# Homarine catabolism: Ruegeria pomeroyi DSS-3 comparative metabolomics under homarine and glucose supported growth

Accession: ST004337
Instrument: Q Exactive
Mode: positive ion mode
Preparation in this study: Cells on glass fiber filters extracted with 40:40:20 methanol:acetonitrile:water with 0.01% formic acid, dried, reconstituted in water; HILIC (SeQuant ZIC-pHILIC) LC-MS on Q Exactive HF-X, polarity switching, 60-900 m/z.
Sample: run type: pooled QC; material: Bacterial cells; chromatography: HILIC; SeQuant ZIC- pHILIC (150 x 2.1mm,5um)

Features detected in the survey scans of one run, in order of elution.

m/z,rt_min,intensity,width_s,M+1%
157.097,3.43,2.2e4,28,-
168.066,3.43,1.9e4,35,-
95.019,3.43,1.9e4,150,-
100.087,3.43,1.9e4,5,-
168.077,3.43,1.7e4,27,-
179.064,3.43,1.5e4,20,-
157.170,3.43,1.3e4,28,-
228.123,3.43,1.3e4,29,-
174.185,3.44,1.3e4,32,-
246.243,3.44,1.3e4,44,-
84.081,3.46,1.3e4,30,-
231.985,3.47,2.0e4,22,-
149.117,3.47,1.5e4,22,-
336.311,3.47,1.3e4,38,-
160.061,3.49,2.4e4,30,-
154.050,3.49,1.8e4,10,-
137.082,3.52,4.3e4,4,-
172.091,3.54,6.4e4,20,-
154.080,3.54,3.4e4,26,-
170.100,3.54,2.1e4,32,-
330.264,3.55,1.4e4,31,-
367.094,3.55,1.3e4,13,-
344.299,3.55,1.3e4,20,-
288.253,3.59,1.4e4,15,-
356.880,3.59,1.3e4,10,-
133.064,3.60,2.7e4,54,-
371.363,3.60,1.4e4,19,-
209.102,3.62,2.1e4,30,-
67.030,3.62,1.8e4,206,-
237.196,3.62,1.5e4,29,-
143.107,3.65,1.5e4,20,-
423.183,3.65,1.4e4,46,-
152.071,3.67,1.1e5,15,-
127.073,3.67,5.3e4,15,-
276.108,3.67,4.0e4,26,-
134.060,3.68,3.0e4,14,-
173.100,3.68,1.6e4,18,-
174.113,3.70,1.5e4,11,-
211.108,3.70,1.4e4,110,-
482.405,3.70,1.3e4,8,-
